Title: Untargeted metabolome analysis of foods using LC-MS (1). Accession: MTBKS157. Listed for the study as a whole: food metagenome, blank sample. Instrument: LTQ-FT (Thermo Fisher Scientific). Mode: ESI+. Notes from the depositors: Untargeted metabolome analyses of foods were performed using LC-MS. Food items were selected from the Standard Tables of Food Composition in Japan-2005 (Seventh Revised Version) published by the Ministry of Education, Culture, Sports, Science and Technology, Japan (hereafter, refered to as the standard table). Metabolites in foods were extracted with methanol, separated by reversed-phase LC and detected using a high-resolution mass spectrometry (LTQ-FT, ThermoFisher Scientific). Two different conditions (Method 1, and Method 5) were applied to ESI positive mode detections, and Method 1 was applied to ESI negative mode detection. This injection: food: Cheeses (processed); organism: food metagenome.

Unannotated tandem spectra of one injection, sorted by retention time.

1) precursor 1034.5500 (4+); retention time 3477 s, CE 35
mass:1854.6565, abundance:8; mass:1857.7003, abundance:8; mass:1871.5485, abundance:6; mass:1880.4646, abundance:23; mass:1931.2772, abundance:10; mass:1941.9197, abundance:6; mass:1945.2233, abundance:6; mass:1949.3717, abundance:100; mass:1950.3967, abundance:5; mass:1953.7123, abundance:61; mass:1961.8185, abundance:12; mass:1964.8002, abundance:26; mass:1975.6295, abundance:9; mass:1978.1223, abundance:31; mass:1981.2395, abundance:5; mass:1982.5585, abundance:6; mass:1984.5052, abundance:6; mass:1994.6785, abundance:79

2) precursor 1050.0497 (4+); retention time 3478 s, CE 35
mass:1873.6901, abundance:17; mass:1884.9460, abundance:34; mass:1912.7594, abundance:37; mass:1913.9470, abundance:61; mass:1940.5717, abundance:51; mass:1945.4679, abundance:20; mass:1954.0569, abundance:39; mass:1955.4501, abundance:24; mass:1972.2562, abundance:33; mass:1973.5260, abundance:29; mass:1977.5387, abundance:20; mass:1978.2941, abundance:25; mass:1986.1326, abundance:30; mass:1989.5128, abundance:23; mass:1993.1917, abundance:78; mass:1995.1042, abundance:100; mass:1996.6053, abundance:51; mass:1999.2571, abundance:20

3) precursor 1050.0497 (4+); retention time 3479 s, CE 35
mass:1787.0824, abundance:22; mass:1853.5729, abundance:14; mass:1885.0426, abundance:15; mass:1899.2327, abundance:33; mass:1902.5028, abundance:47; mass:1927.0831, abundance:11; mass:1929.5021, abundance:70; mass:1932.1039, abundance:100; mass:1935.3419, abundance:12; mass:1939.9187, abundance:10; mass:1942.7235, abundance:48; mass:1946.4723, abundance:22; mass:1979.8469, abundance:31; mass:1982.6140, abundance:9; mass:1985.3445, abundance:11; mass:1989.8752, abundance:11; mass:1991.8597, abundance:13; mass:1992.9812, abundance:26

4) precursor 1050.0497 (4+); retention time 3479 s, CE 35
mass:1886.1781, abundance:11; mass:1904.7694, abundance:16; mass:1916.5133, abundance:4; mass:1925.0955, abundance:26; mass:1930.2672, abundance:47; mass:1931.4979, abundance:6; mass:1939.8253, abundance:25; mass:1948.0267, abundance:7; mass:1965.3676, abundance:5; mass:1970.3879, abundance:100; mass:1971.4948, abundance:33; mass:1975.2472, abundance:6; mass:1981.7991, abundance:37; mass:1985.7772, abundance:5; mass:1994.6119, abundance:10; mass:1997.4020, abundance:9; mass:1998.6345, abundance:23; mass:1999.7855, abundance:16

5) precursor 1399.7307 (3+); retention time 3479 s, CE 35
mass:1926.4152, abundance:6; mass:1931.4530, abundance:11; mass:1938.3826, abundance:4; mass:1952.7126, abundance:3; mass:1985.8663, abundance:7; mass:1993.7874, abundance:23; mass:1996.9465, abundance:100

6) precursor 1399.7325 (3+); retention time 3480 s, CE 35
mass:1844.2501, abundance:11; mass:1890.5538, abundance:13; mass:1895.9952, abundance:27; mass:1904.3344, abundance:9; mass:1927.9135, abundance:9; mass:1929.5482, abundance:12; mass:1931.0707, abundance:56; mass:1939.5514, abundance:12; mass:1947.5271, abundance:96; mass:1970.3055, abundance:34; mass:1980.7782, abundance:26; mass:1982.9695, abundance:50; mass:1983.9460, abundance:14; mass:1987.9553, abundance:20; mass:1989.2112, abundance:31; mass:1990.7400, abundance:17; mass:1993.5549, abundance:100; mass:1999.8571, abundance:10

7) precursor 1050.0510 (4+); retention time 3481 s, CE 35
mass:1793.4821, abundance:17; mass:1864.8694, abundance:12; mass:1878.7899, abundance:11; mass:1904.8513, abundance:25; mass:1915.6027, abundance:74; mass:1925.6376, abundance:12; mass:1926.7028, abundance:12; mass:1928.6786, abundance:7; mass:1937.9734, abundance:16; mass:1941.6615, abundance:100; mass:1958.7423, abundance:7; mass:1974.8851, abundance:30; mass:1976.3412, abundance:21; mass:1979.9154, abundance:19; mass:1981.3156, abundance:9; mass:1982.0226, abundance:18; mass:1991.6127, abundance:28; mass:1994.8995, abundance:6

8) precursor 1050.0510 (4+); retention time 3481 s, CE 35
mass:1752.8417, abundance:7; mass:1834.3346, abundance:33; mass:1845.3717, abundance:19; mass:1924.5266, abundance:100; mass:1925.3087, abundance:6; mass:1928.6755, abundance:22; mass:1930.9049, abundance:14; mass:1937.9392, abundance:31; mass:1954.1884, abundance:14; mass:1958.2668, abundance:24; mass:1965.1053, abundance:17; mass:1974.8456, abundance:5; mass:1976.5740, abundance:5; mass:1982.1036, abundance:25; mass:1987.7306, abundance:5; mass:1995.1233, abundance:77; mass:1995.9778, abundance:11; mass:1996.7488, abundance:14

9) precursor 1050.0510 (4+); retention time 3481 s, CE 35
mass:1012.9465, abundance:6; mass:1032.8461, abundance:13; mass:1242.0680, abundance:14; mass:1253.0839, abundance:7; mass:1862.1005, abundance:7; mass:1880.3422, abundance:37; mass:1914.2885, abundance:8; mass:1963.8148, abundance:32; mass:1974.2755, abundance:13; mass:1976.3910, abundance:11; mass:1977.6725, abundance:30; mass:1982.9714, abundance:100; mass:1984.9377, abundance:27; mass:1985.8231, abundance:31; mass:1990.9286, abundance:12; mass:1993.6682, abundance:17; mass:1995.1326, abundance:27; mass:1996.1853, abundance:8

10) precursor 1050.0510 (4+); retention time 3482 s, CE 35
mass:1843.1595, abundance:20; mass:1876.7626, abundance:31; mass:1896.3431, abundance:11; mass:1911.2468, abundance:13; mass:1913.6444, abundance:38; mass:1925.9792, abundance:15; mass:1933.0032, abundance:9; mass:1944.3997, abundance:21; mass:1947.7777, abundance:9; mass:1967.3844, abundance:9; mass:1970.9675, abundance:15; mass:1974.0311, abundance:45; mass:1977.8625, abundance:23; mass:1978.8107, abundance:7; mass:1981.5765, abundance:100; mass:1989.0881, abundance:10; mass:1994.4313, abundance:12; mass:1995.4833, abundance:43

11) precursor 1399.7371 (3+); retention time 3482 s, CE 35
mass:1869.7738, abundance:3; mass:1891.8053, abundance:22; mass:1922.6486, abundance:3; mass:1932.8547, abundance:4; mass:1951.3378, abundance:7; mass:1952.6682, abundance:5; mass:1961.4825, abundance:7; mass:1962.8143, abundance:6; mass:1964.0614, abundance:5; mass:1967.2875, abundance:33; mass:1981.4166, abundance:5; mass:1988.9836, abundance:100; mass:1989.6117, abundance:9; mass:1993.7450, abundance:3; mass:1996.6414, abundance:3; mass:1997.9597, abundance:4; mass:1999.1295, abundance:13; mass:1999.8978, abundance:38

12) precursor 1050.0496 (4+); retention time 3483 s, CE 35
mass:1012.7853, abundance:10; mass:1740.6669, abundance:13; mass:1885.6937, abundance:10; mass:1896.6769, abundance:18; mass:1903.2645, abundance:16; mass:1904.5280, abundance:14; mass:1906.7029, abundance:21; mass:1932.1818, abundance:10; mass:1952.7213, abundance:10; mass:1963.0826, abundance:35; mass:1966.2942, abundance:13; mass:1967.3353, abundance:51; mass:1968.2126, abundance:14; mass:1975.4000, abundance:16; mass:1976.8253, abundance:15; mass:1988.4132, abundance:26; mass:1989.7449, abundance:100; mass:1994.1654, abundance:17

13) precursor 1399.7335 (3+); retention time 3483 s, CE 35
mass:1818.9821, abundance:10; mass:1892.1794, abundance:24; mass:1907.6761, abundance:12; mass:1918.1200, abundance:100; mass:1919.6227, abundance:14; mass:1920.5343, abundance:48; mass:1931.3494, abundance:14; mass:1934.7594, abundance:26; mass:1942.4413, abundance:11; mass:1944.0857, abundance:18; mass:1968.7170, abundance:14; mass:1971.3046, abundance:37; mass:1973.5751, abundance:13; mass:1977.4911, abundance:14; mass:1979.9694, abundance:73; mass:1986.8417, abundance:25; mass:1990.3669, abundance:49; mass:1994.3319, abundance:12

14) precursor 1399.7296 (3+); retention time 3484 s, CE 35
mass:1840.8263, abundance:25; mass:1859.1981, abundance:44; mass:1892.1088, abundance:63; mass:1901.8790, abundance:26; mass:1911.3129, abundance:61; mass:1930.9163, abundance:53; mass:1936.0072, abundance:52; mass:1939.8832, abundance:55; mass:1942.2366, abundance:24; mass:1949.2972, abundance:100; mass:1950.1459, abundance:43; mass:1958.8225, abundance:28; mass:1968.7277, abundance:27; mass:1970.5258, abundance:26; mass:1982.3754, abundance:58; mass:1988.7141, abundance:25; mass:1993.2570, abundance:55; mass:1996.5509, abundance:40

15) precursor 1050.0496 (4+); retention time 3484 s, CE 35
mass:1869.7906, abundance:16; mass:1886.3290, abundance:11; mass:1919.9459, abundance:15; mass:1935.6912, abundance:23; mass:1939.2219, abundance:22; mass:1941.0734, abundance:72; mass:1942.6710, abundance:15; mass:1953.1741, abundance:31; mass:1954.6028, abundance:18; mass:1957.6295, abundance:12; mass:1959.7665, abundance:46; mass:1966.9138, abundance:28; mass:1971.2626, abundance:100; mass:1971.9830, abundance:55; mass:1991.3414, abundance:24; mass:1995.2786, abundance:34; mass:1997.0436, abundance:12; mass:1999.0364, abundance:50

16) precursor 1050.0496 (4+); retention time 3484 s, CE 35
mass:1832.2058, abundance:10; mass:1857.7618, abundance:7; mass:1891.9636, abundance:12; mass:1911.5881, abundance:9; mass:1927.9236, abundance:10; mass:1931.8058, abundance:9; mass:1933.4955, abundance:6; mass:1949.9742, abundance:100; mass:1954.5006, abundance:17; mass:1955.7594, abundance:12; mass:1963.0118, abundance:21; mass:1964.4940, abundance:11; mass:1969.6154, abundance:8; mass:1973.6536, abundance:25; mass:1982.4874, abundance:6; mass:1990.9862, abundance:11; mass:1998.1541, abundance:54; mass:1999.3918, abundance:72

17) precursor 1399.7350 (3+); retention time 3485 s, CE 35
mass:1746.7555, abundance:6; mass:1834.0895, abundance:9; mass:1857.4597, abundance:15; mass:1871.1078, abundance:10; mass:1891.1731, abundance:8; mass:1905.9983, abundance:7; mass:1914.9519, abundance:42; mass:1921.1653, abundance:100; mass:1926.2001, abundance:6; mass:1927.2985, abundance:20; mass:1942.1334, abundance:87; mass:1952.1423, abundance:18; mass:1965.6205, abundance:36; mass:1979.9847, abundance:7; mass:1983.2864, abundance:25; mass:1993.1588, abundance:8; mass:1994.2401, abundance:30; mass:1999.3019, abundance:77

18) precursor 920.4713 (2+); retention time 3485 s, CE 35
mass:491.3163, abundance:9; mass:641.3951, abundance:9; mass:735.5439, abundance:38; mass:788.3630, abundance:24; mass:806.4921, abundance:58; mass:833.9666, abundance:5; mass:837.8738, abundance:56; mass:889.9782, abundance:5; mass:899.7482, abundance:3; mass:1034.4580, abundance:100; mass:1052.4976, abundance:10; mass:1064.0090, abundance:4; mass:1077.4906, abundance:5; mass:1105.5867, abundance:68; mass:1199.5818, abundance:8; mass:1349.6913, abundance:45; mass:1575.7562, abundance:11; mass:1759.1639, abundance:6

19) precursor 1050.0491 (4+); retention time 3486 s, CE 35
mass:1883.7611, abundance:19; mass:1900.7830, abundance:10; mass:1902.4729, abundance:6; mass:1918.9114, abundance:13; mass:1929.3254, abundance:7; mass:1948.5516, abundance:48; mass:1955.3292, abundance:100; mass:1965.9797, abundance:6; mass:1970.5072, abundance:10; mass:1973.1716, abundance:9; mass:1983.6853, abundance:11; mass:1986.0323, abundance:4; mass:1992.0994, abundance:7; mass:1993.6932, abundance:4; mass:1994.5436, abundance:15; mass:1996.5861, abundance:6; mass:1997.8766, abundance:8; mass:1999.3561, abundance:5

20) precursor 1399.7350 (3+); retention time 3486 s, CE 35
mass:1669.6998, abundance:8; mass:1765.3025, abundance:23; mass:1794.6412, abundance:10; mass:1856.7721, abundance:6; mass:1896.5892, abundance:57; mass:1899.3445, abundance:16; mass:1903.8430, abundance:16; mass:1934.9091, abundance:9; mass:1939.0037, abundance:6; mass:1945.1575, abundance:6; mass:1947.9241, abundance:15; mass:1959.5798, abundance:11; mass:1965.0785, abundance:38; mass:1974.3177, abundance:100; mass:1976.1635, abundance:11; mass:1984.3552, abundance:6; mass:1985.2610, abundance:53; mass:1988.7566, abundance:64

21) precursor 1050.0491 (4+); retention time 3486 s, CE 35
mass:1881.2367, abundance:15; mass:1888.6876, abundance:12; mass:1896.8104, abundance:34; mass:1897.5175, abundance:8; mass:1932.7198, abundance:12; mass:1933.5608, abundance:55; mass:1948.3051, abundance:11; mass:1962.1696, abundance:21; mass:1967.3157, abundance:70; mass:1973.8407, abundance:7; mass:1981.2487, abundance:31; mass:1985.0574, abundance:11; mass:1988.1173, abundance:6; mass:1989.7299, abundance:7; mass:1993.0961, abundance:14; mass:1995.7972, abundance:25; mass:1996.5848, abundance:39; mass:1998.4039, abundance:100

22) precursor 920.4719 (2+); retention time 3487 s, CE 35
mass:491.2992, abundance:11; mass:641.2542, abundance:8; mass:708.4110, abundance:3; mass:735.3984, abundance:49; mass:788.3931, abundance:28; mass:806.4381, abundance:57; mass:837.8394, abundance:54; mass:838.5016, abundance:6; mass:905.2452, abundance:5; mass:932.1586, abundance:3; mass:1034.4788, abundance:100; mass:1052.4673, abundance:15; mass:1105.5024, abundance:75; mass:1349.6981, abundance:46; mass:1524.3625, abundance:4; mass:1575.7086, abundance:12; mass:1834.4642, abundance:4

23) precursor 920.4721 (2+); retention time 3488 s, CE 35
mass:298.0050, abundance:10; mass:466.8571, abundance:12; mass:491.3134, abundance:12; mass:735.3513, abundance:32; mass:756.5602, abundance:17; mass:774.4742, abundance:10; mass:788.4825, abundance:35; mass:806.4801, abundance:58; mass:837.7722, abundance:69; mass:887.8135, abundance:10; mass:1034.5055, abundance:79; mass:1052.5778, abundance:15; mass:1105.4197, abundance:100; mass:1106.3486, abundance:9; mass:1349.7817, abundance:43; mass:1812.3210, abundance:9; mass:1814.8876, abundance:10; mass:1837.0886, abundance:21

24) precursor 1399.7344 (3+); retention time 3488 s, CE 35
mass:1777.6624, abundance:15; mass:1931.1033, abundance:100; mass:1933.8033, abundance:12; mass:1959.3801, abundance:15; mass:1960.9611, abundance:31; mass:1962.1809, abundance:33; mass:1969.5848, abundance:18; mass:1974.4347, abundance:91; mass:1975.5204, abundance:15; mass:1978.2083, abundance:36; mass:1980.4174, abundance:18; mass:1984.8870, abundance:19; mass:1989.2467, abundance:27; mass:1991.8264, abundance:27; mass:1993.1575, abundance:40; mass:1995.0769, abundance:29; mass:1996.2260, abundance:28; mass:1997.9789, abundance:22

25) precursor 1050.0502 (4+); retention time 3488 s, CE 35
mass:1849.7313, abundance:5; mass:1896.0660, abundance:16; mass:1918.9835, abundance:7; mass:1933.2111, abundance:5; mass:1934.2631, abundance:16; mass:1940.1683, abundance:5; mass:1944.2872, abundance:14; mass:1945.0304, abundance:10; mass:1948.0155, abundance:7; mass:1952.1801, abundance:100; mass:1953.3528, abundance:19; mass:1954.3866, abundance:39; mass:1956.6648, abundance:11; mass:1958.3480, abundance:7; mass:1959.8196, abundance:4; mass:1973.8036, abundance:11; mass:1983.1383, abundance:21; mass:1988.6923, abundance:8

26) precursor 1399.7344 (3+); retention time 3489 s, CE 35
mass:987.0586, abundance:4; mass:1571.9308, abundance:6; mass:1737.7877, abundance:8; mass:1742.0238, abundance:8; mass:1773.1017, abundance:5; mass:1840.0974, abundance:10; mass:1865.8898, abundance:5; mass:1905.1405, abundance:16; mass:1905.7406, abundance:12; mass:1909.0616, abundance:33; mass:1909.7272, abundance:100; mass:1921.1517, abundance:28; mass:1932.0120, abundance:9; mass:1960.4948, abundance:19; mass:1971.5759, abundance:74; mass:1984.1105, abundance:73; mass:1990.4851, abundance:11; mass:1996.3156, abundance:6

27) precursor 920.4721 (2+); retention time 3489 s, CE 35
mass:491.3329, abundance:11; mass:641.3080, abundance:16; mass:727.4978, abundance:10; mass:735.4480, abundance:64; mass:777.1071, abundance:11; mass:788.5201, abundance:16; mass:806.4771, abundance:98; mass:825.6921, abundance:9; mass:833.9885, abundance:46; mass:837.9442, abundance:15; mass:841.5146, abundance:11; mass:893.7126, abundance:9; mass:897.1277, abundance:13; mass:1034.4764, abundance:100; mass:1052.4495, abundance:15; mass:1105.4421, abundance:80; mass:1314.4016, abundance:9; mass:1349.6262, abundance:41

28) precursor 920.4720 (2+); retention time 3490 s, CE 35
mass:603.3339, abundance:8; mass:703.4131, abundance:6; mass:777.5837, abundance:12; mass:833.9604, abundance:20; mass:853.2551, abundance:9; mass:856.8425, abundance:8; mass:862.5693, abundance:9; mass:871.2512, abundance:8; mass:898.2740, abundance:8; mass:902.0340, abundance:8; mass:1008.4255, abundance:27; mass:1349.4143, abundance:10; mass:1713.9148, abundance:13; mass:1764.9813, abundance:13; mass:1808.3680, abundance:39; mass:1827.2502, abundance:100; mass:1829.2000, abundance:8; mass:1831.0243, abundance:19

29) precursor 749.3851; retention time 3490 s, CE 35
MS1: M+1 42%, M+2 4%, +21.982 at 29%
mass:217.2513, abundance:6; mass:245.0200, abundance:23; mass:247.2075, abundance:6; mass:360.1938, abundance:100; mass:390.2300, abundance:19; mass:415.6743, abundance:6; mass:431.2735, abundance:32; mass:530.3221, abundance:4; mass:606.1214, abundance:13; mass:633.7210, abundance:9; mass:634.3281, abundance:100; mass:641.3360, abundance:3; mass:661.2734, abundance:7; mass:674.9403, abundance:6; mass:680.5084, abundance:3; mass:683.0982, abundance:3; mass:692.2981, abundance:17; mass:731.4368, abundance:8

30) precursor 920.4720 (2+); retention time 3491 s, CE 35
mass:735.4744, abundance:43; mass:736.3322, abundance:30; mass:788.3706, abundance:43; mass:789.4774, abundance:12; mass:806.4341, abundance:74; mass:807.4257, abundance:52; mass:838.4286, abundance:100; mass:893.6520, abundance:14; mass:1034.5399, abundance:88; mass:1035.5671, abundance:97; mass:1053.5898, abundance:13; mass:1105.4357, abundance:58; mass:1106.5664, abundance:87; mass:1200.6179, abundance:12; mass:1349.6107, abundance:34; mass:1350.7426, abundance:35; mass:1576.8092, abundance:11; mass:1833.0319, abundance:14

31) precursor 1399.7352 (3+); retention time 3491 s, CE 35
mass:1126.9539, abundance:15; mass:1178.9031, abundance:15; mass:1206.3550, abundance:14; mass:1302.3279, abundance:15; mass:1355.1661, abundance:18; mass:1883.1932, abundance:14; mass:1903.3085, abundance:17; mass:1921.6028, abundance:30; mass:1948.8685, abundance:27; mass:1951.3505, abundance:27; mass:1958.7550, abundance:27; mass:1960.0183, abundance:48; mass:1960.8702, abundance:68; mass:1973.0198, abundance:49; mass:1976.4343, abundance:15; mass:1979.0759, abundance:16; mass:1992.6368, abundance:20; mass:1994.9655, abundance:100

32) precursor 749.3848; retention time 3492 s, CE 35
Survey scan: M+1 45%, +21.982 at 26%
mass:245.1586, abundance:13; mass:360.2902, abundance:100; mass:390.2200, abundance:22; mass:431.3142, abundance:25; mass:487.2413, abundance:15; mass:530.3602, abundance:4; mass:606.1376, abundance:12; mass:634.2461, abundance:93

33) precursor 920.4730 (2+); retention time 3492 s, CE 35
mass:443.1146, abundance:20; mass:623.5315, abundance:30; mass:686.1255, abundance:26; mass:811.6696, abundance:40; mass:853.2800, abundance:91; mass:862.7856, abundance:75; mass:902.7037, abundance:25; mass:912.0308, abundance:46; mass:1007.8959, abundance:27; mass:1034.6606, abundance:30; mass:1047.0566, abundance:100; mass:1077.7937, abundance:23; mass:1100.4933, abundance:51; mass:1736.5881, abundance:53; mass:1757.5731, abundance:24; mass:1782.1364, abundance:19; mass:1811.2496, abundance:67; mass:1832.7693, abundance:61

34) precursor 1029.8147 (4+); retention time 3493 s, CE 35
mass:1849.8552, abundance:33; mass:1868.6544, abundance:11; mass:1925.4933, abundance:21; mass:1930.0399, abundance:15; mass:1942.2151, abundance:16; mass:1950.4656, abundance:67; mass:1953.2429, abundance:28; mass:1954.6320, abundance:18; mass:1971.1080, abundance:67; mass:1973.6110, abundance:79; mass:1978.4391, abundance:73; mass:1981.7269, abundance:12; mass:1986.7219, abundance:11; mass:1987.8939, abundance:100; mass:1988.9343, abundance:31; mass:1990.4637, abundance:18; mass:1995.4645, abundance:24; mass:1996.3109, abundance:15

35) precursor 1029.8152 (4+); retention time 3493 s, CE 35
mass:534.8317, abundance:13; mass:1908.0319, abundance:35; mass:1910.4836, abundance:22; mass:1923.3167, abundance:38; mass:1929.6667, abundance:28; mass:1938.6281, abundance:16; mass:1939.8851, abundance:14; mass:1956.7780, abundance:16; mass:1960.1298, abundance:20; mass:1964.2799, abundance:56; mass:1965.3414, abundance:11; mass:1971.5858, abundance:100; mass:1977.0778, abundance:25; mass:1980.0775, abundance:15; mass:1981.4656, abundance:46; mass:1985.1565, abundance:28; mass:1986.7850, abundance:67; mass:1995.4623, abundance:66

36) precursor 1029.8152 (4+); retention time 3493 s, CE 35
mass:857.3373, abundance:8; mass:1829.4120, abundance:19; mass:1870.5973, abundance:11; mass:1884.8289, abundance:13; mass:1895.3983, abundance:61; mass:1896.9407, abundance:13; mass:1914.7288, abundance:66; mass:1922.9081, abundance:11; mass:1924.6525, abundance:15; mass:1926.8972, abundance:39; mass:1951.6268, abundance:12; mass:1954.3870, abundance:49; mass:1956.6199, abundance:7; mass:1968.5670, abundance:7; mass:1980.4908, abundance:13; mass:1988.2977, abundance:100; mass:1989.5192, abundance:51; mass:1997.2151, abundance:10

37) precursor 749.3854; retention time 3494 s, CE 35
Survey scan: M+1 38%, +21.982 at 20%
mass:217.1268, abundance:4; mass:245.1034, abundance:17; mass:360.2424, abundance:85; mass:390.0988, abundance:17; mass:431.3363, abundance:22; mass:487.1194, abundance:13; mass:530.2572, abundance:4; mass:606.1723, abundance:13; mass:634.2433, abundance:100

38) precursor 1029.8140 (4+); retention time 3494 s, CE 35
mass:985.4736, abundance:19; mass:1323.7208, abundance:16; mass:1833.5808, abundance:18; mass:1888.9674, abundance:28; mass:1892.0535, abundance:33; mass:1898.5818, abundance:67; mass:1899.8318, abundance:25; mass:1914.5397, abundance:38; mass:1959.6805, abundance:49; mass:1967.5350, abundance:75; mass:1970.7181, abundance:77; mass:1973.4459, abundance:17; mass:1978.0554, abundance:24; mass:1988.8751, abundance:100; mass:1989.6456, abundance:41; mass:1994.3114, abundance:82; mass:1995.4093, abundance:80; mass:1997.1331, abundance:45

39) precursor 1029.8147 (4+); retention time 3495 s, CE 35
mass:988.2864, abundance:6; mass:1856.6956, abundance:18; mass:1888.3451, abundance:25; mass:1900.8881, abundance:7; mass:1917.4154, abundance:16; mass:1921.5985, abundance:9; mass:1931.3170, abundance:32; mass:1944.7692, abundance:14; mass:1956.0265, abundance:11; mass:1960.3322, abundance:6; mass:1964.7688, abundance:12; mass:1967.3358, abundance:6; mass:1974.5323, abundance:6; mass:1978.1876, abundance:7; mass:1983.6986, abundance:39; mass:1986.0333, abundance:32; mass:1994.4109, abundance:100; mass:1998.2274, abundance:9

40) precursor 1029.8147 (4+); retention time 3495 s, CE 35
mass:1833.1652, abundance:4; mass:1837.4709, abundance:9; mass:1856.0155, abundance:4; mass:1858.2030, abundance:3; mass:1893.8246, abundance:7; mass:1923.4169, abundance:12; mass:1948.9039, abundance:24; mass:1951.0934, abundance:3; mass:1952.1097, abundance:4; mass:1954.8475, abundance:58; mass:1961.3593, abundance:4; mass:1970.7555, abundance:8; mass:1976.6697, abundance:100; mass:1988.3875, abundance:24; mass:1995.4110, abundance:8

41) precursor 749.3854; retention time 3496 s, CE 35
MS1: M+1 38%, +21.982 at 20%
mass:245.1318, abundance:23; mass:246.0750, abundance:12; mass:360.1577, abundance:69; mass:361.3104, abundance:45; mass:390.3719, abundance:10; mass:391.1561, abundance:17; mass:431.1728, abundance:18; mass:432.3436, abundance:21; mass:460.7897, abundance:5; mass:486.9658, abundance:7; mass:488.2605, abundance:10; mass:530.1107, abundance:5; mass:531.3908, abundance:7; mass:607.2009, abundance:9; mass:633.7093, abundance:5; mass:634.5173, abundance:48; mass:635.2444, abundance:100; mass:731.8062, abundance:3

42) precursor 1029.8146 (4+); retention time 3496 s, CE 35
mass:1887.3342, abundance:28; mass:1888.5984, abundance:71; mass:1892.8694, abundance:53; mass:1893.6677, abundance:21; mass:1917.2885, abundance:23; mass:1918.1935, abundance:76; mass:1926.2555, abundance:100; mass:1933.7467, abundance:77; mass:1934.7985, abundance:75; mass:1947.1068, abundance:21; mass:1954.6921, abundance:28; mass:1974.7528, abundance:27; mass:1976.4573, abundance:28; mass:1979.1710, abundance:93; mass:1982.6471, abundance:22; mass:1992.7252, abundance:16; mass:1995.2755, abundance:19; mass:1999.4036, abundance:32

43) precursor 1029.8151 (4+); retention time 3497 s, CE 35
mass:1002.9241, abundance:5; mass:1219.7646, abundance:8; mass:1887.9490, abundance:6; mass:1893.5881, abundance:27; mass:1894.9152, abundance:41; mass:1905.2474, abundance:26; mass:1906.6458, abundance:11; mass:1918.1848, abundance:29; mass:1924.3821, abundance:17; mass:1939.6613, abundance:100; mass:1955.0764, abundance:7; mass:1963.7697, abundance:5; mass:1965.3254, abundance:21; mass:1977.4313, abundance:43; mass:1979.9508, abundance:12; mass:1988.9105, abundance:17; mass:1993.0881, abundance:37; mass:1998.4974, abundance:19

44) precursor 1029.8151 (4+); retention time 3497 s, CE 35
mass:972.4156, abundance:8; mass:1884.1208, abundance:12; mass:1914.4812, abundance:62; mass:1933.5671, abundance:9; mass:1941.9269, abundance:48; mass:1946.5580, abundance:11; mass:1947.8976, abundance:16; mass:1951.6576, abundance:10; mass:1955.0438, abundance:33; mass:1960.9066, abundance:62; mass:1963.2297, abundance:9; mass:1971.9132, abundance:9; mass:1974.8168, abundance:13; mass:1983.4813, abundance:100; mass:1984.4481, abundance:11; mass:1985.5341, abundance:41; mass:1989.0868, abundance:14; mass:1997.6813, abundance:8

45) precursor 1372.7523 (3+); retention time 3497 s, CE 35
mass:1828.8562, abundance:6; mass:1908.3651, abundance:77; mass:1912.4325, abundance:3; mass:1925.5228, abundance:7; mass:1934.5784, abundance:9; mass:1938.7501, abundance:9; mass:1939.6554, abundance:100; mass:1956.3944, abundance:3; mass:1960.1285, abundance:8; mass:1976.0203, abundance:12; mass:1977.5056, abundance:7

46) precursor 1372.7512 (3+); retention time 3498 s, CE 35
mass:1839.6503, abundance:13; mass:1889.0226, abundance:3; mass:1929.9822, abundance:17; mass:1945.1624, abundance:3; mass:1955.2440, abundance:5; mass:1957.8361, abundance:5; mass:1958.6082, abundance:12; mass:1970.9803, abundance:5; mass:1978.9504, abundance:100; mass:1984.9418, abundance:45; mass:1997.7029, abundance:5

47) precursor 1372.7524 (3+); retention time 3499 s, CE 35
mass:1896.9525, abundance:12; mass:1906.1495, abundance:8; mass:1930.8104, abundance:14; mass:1932.6047, abundance:16; mass:1935.5922, abundance:25; mass:1943.9215, abundance:8; mass:1945.1467, abundance:4; mass:1954.8367, abundance:10; mass:1956.2971, abundance:4; mass:1961.0613, abundance:5; mass:1970.0455, abundance:4; mass:1980.4529, abundance:14; mass:1981.9636, abundance:100; mass:1982.7294, abundance:6

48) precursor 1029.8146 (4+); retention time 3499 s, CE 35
mass:953.5123, abundance:10; mass:972.4445, abundance:16; mass:997.1970, abundance:21; mass:1138.4438, abundance:8; mass:1253.2419, abundance:7; mass:1472.4889, abundance:7; mass:1801.9294, abundance:7; mass:1875.0756, abundance:9; mass:1883.1912, abundance:17; mass:1908.0673, abundance:10; mass:1928.0789, abundance:33; mass:1935.8866, abundance:12; mass:1971.8483, abundance:100; mass:1980.5079, abundance:8; mass:1984.9093, abundance:11; mass:1995.0872, abundance:25; mass:1998.3977, abundance:9; mass:1999.0118, abundance:9

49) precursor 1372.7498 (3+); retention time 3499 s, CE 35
mass:1355.3367, abundance:8; mass:1539.3838, abundance:12; mass:1856.7097, abundance:55; mass:1870.1993, abundance:10; mass:1909.9861, abundance:14; mass:1935.3890, abundance:81; mass:1938.3185, abundance:33; mass:1939.5646, abundance:12; mass:1951.6385, abundance:15; mass:1971.2999, abundance:12; mass:1975.1472, abundance:36; mass:1978.3582, abundance:17; mass:1984.5543, abundance:11; mass:1988.2013, abundance:16; mass:1988.8041, abundance:14; mass:1989.9969, abundance:15; mass:1991.7699, abundance:100; mass:1998.0383, abundance:41

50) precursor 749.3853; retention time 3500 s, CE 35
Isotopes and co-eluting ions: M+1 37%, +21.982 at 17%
mass:245.0585, abundance:21; mass:316.1438, abundance:5; mass:360.2568, abundance:78; mass:361.1511, abundance:56; mass:390.1402, abundance:11; mass:431.3361, abundance:27; mass:432.3959, abundance:11; mass:487.1651, abundance:24; mass:487.9706, abundance:11; mass:524.5757, abundance:6; mass:606.3354, abundance:13; mass:607.1100, abundance:10; mass:634.3050, abundance:39; mass:635.0408, abundance:100; mass:635.7482, abundance:5; mass:705.9151, abundance:9; mass:734.1697, abundance:9; mass:740.7245, abundance:11

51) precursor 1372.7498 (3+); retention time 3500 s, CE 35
mass:1426.9094, abundance:6; mass:1782.8209, abundance:8; mass:1817.4872, abundance:7; mass:1831.9690, abundance:30; mass:1852.7894, abundance:6; mass:1857.6544, abundance:6; mass:1872.1898, abundance:75; mass:1929.6921, abundance:97; mass:1936.5743, abundance:9; mass:1937.5541, abundance:76; mass:1959.4410, abundance:20; mass:1967.8754, abundance:11; mass:1972.5304, abundance:7; mass:1979.0251, abundance:8; mass:1989.0458, abundance:12; mass:1991.4860, abundance:20; mass:1993.5463, abundance:100; mass:1995.9905, abundance:16

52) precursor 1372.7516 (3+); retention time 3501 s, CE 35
mass:1214.2976, abundance:9; mass:1346.4778, abundance:13; mass:1507.6927, abundance:13; mass:1799.9719, abundance:8; mass:1853.5896, abundance:9; mass:1899.3761, abundance:7; mass:1903.7610, abundance:100; mass:1927.7849, abundance:10; mass:1958.7479, abundance:39; mass:1960.8378, abundance:36; mass:1963.9828, abundance:14; mass:1964.6566, abundance:11; mass:1965.4730, abundance:19; mass:1969.2385, abundance:8; mass:1974.8607, abundance:14; mass:1980.2346, abundance:14; mass:1982.0245, abundance:17; mass:1999.8762, abundance:9

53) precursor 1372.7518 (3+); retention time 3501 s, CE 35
mass:1646.8478, abundance:5; mass:1712.4766, abundance:18; mass:1835.3854, abundance:25; mass:1875.2992, abundance:7; mass:1902.9254, abundance:14; mass:1939.1342, abundance:10; mass:1951.5247, abundance:4; mass:1952.7438, abundance:26; mass:1954.6697, abundance:11; mass:1959.5184, abundance:10; mass:1968.2277, abundance:5; mass:1974.3273, abundance:31; mass:1984.4142, abundance:20; mass:1986.6827, abundance:20; mass:1989.1013, abundance:17; mass:1992.7625, abundance:57; mass:1995.5497, abundance:100; mass:1998.4392, abundance:31

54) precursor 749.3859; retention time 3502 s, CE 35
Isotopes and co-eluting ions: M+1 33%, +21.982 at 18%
mass:216.9723, abundance:5; mass:245.0830, abundance:22; mass:330.9486, abundance:4; mass:360.2566, abundance:98; mass:361.2502, abundance:41; mass:390.1571, abundance:15; mass:390.8934, abundance:6; mass:431.2297, abundance:24; mass:432.2270, abundance:17; mass:487.2122, abundance:9; mass:488.3143, abundance:6; mass:514.2680, abundance:3; mass:607.2746, abundance:6; mass:634.1470, abundance:36; mass:635.2313, abundance:100; mass:706.4151, abundance:4

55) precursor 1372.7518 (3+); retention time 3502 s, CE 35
mass:1826.7877, abundance:18; mass:1859.6339, abundance:10; mass:1891.6876, abundance:24; mass:1903.3546, abundance:28; mass:1904.8949, abundance:14; mass:1905.9845, abundance:15; mass:1912.4871, abundance:13; mass:1918.8746, abundance:30; mass:1927.6085, abundance:100; mass:1938.1355, abundance:47; mass:1952.2811, abundance:54; mass:1953.9919, abundance:84; mass:1959.6483, abundance:12; mass:1964.3759, abundance:16; mass:1967.1510, abundance:10; mass:1977.4109, abundance:12; mass:1980.6219, abundance:17; mass:1991.2640, abundance:11

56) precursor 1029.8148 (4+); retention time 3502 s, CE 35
mass:992.7064, abundance:6; mass:997.4022, abundance:13; mass:1778.3246, abundance:3; mass:1805.9236, abundance:5; mass:1938.5319, abundance:5; mass:1943.2042, abundance:6; mass:1950.1757, abundance:21; mass:1953.8054, abundance:14; mass:1968.7626, abundance:7; mass:1975.1422, abundance:4; mass:1987.3368, abundance:4; mass:1992.9799, abundance:100; mass:1997.4308, abundance:44

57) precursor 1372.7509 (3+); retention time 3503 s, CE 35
mass:1339.2810, abundance:6; mass:1748.1829, abundance:6; mass:1800.5563, abundance:9; mass:1872.6481, abundance:17; mass:1884.0012, abundance:7; mass:1933.7864, abundance:39; mass:1942.1555, abundance:8; mass:1944.7445, abundance:22; mass:1949.2811, abundance:8; mass:1956.3004, abundance:7; mass:1960.8844, abundance:59; mass:1961.5432, abundance:68; mass:1962.1866, abundance:5; mass:1965.2191, abundance:10; mass:1978.4843, abundance:44; mass:1981.8475, abundance:100; mass:1996.7567, abundance:40; mass:1999.3196, abundance:9

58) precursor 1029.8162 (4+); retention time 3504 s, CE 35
mass:1591.6969, abundance:4; mass:1850.2551, abundance:10; mass:1876.9181, abundance:74; mass:1902.9791, abundance:5; mass:1924.8068, abundance:7; mass:1935.2517, abundance:40; mass:1937.3949, abundance:14; mass:1949.0834, abundance:65; mass:1957.0480, abundance:16; mass:1960.9319, abundance:5; mass:1966.5114, abundance:17; mass:1972.3678, abundance:21; mass:1973.8478, abundance:100; mass:1974.6656, abundance:4; mass:1987.0201, abundance:17; mass:1990.2766, abundance:8; mass:1993.2009, abundance:53; mass:1996.7493, abundance:23

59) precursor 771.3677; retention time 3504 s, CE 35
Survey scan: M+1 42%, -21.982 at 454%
mass:453.3677, abundance:3; mass:527.3440, abundance:6; mass:552.4600, abundance:5; mass:628.4602, abundance:17; mass:656.3580, abundance:6; mass:674.4282, abundance:100; mass:675.4945, abundance:15; mass:699.6169, abundance:3; mass:727.5239, abundance:3

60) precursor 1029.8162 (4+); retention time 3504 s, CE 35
mass:992.4922, abundance:6; mass:1231.0209, abundance:7; mass:1797.9006, abundance:7; mass:1842.0432, abundance:16; mass:1899.2321, abundance:16; mass:1902.6394, abundance:7; mass:1908.9495, abundance:10; mass:1914.0364, abundance:25; mass:1937.5349, abundance:9; mass:1945.1462, abundance:100; mass:1949.2677, abundance:8; mass:1953.2067, abundance:21; mass:1961.1698, abundance:10; mass:1969.9164, abundance:10; mass:1977.1588, abundance:9; mass:1989.0734, abundance:49; mass:1993.9865, abundance:54; mass:1998.2333, abundance:6
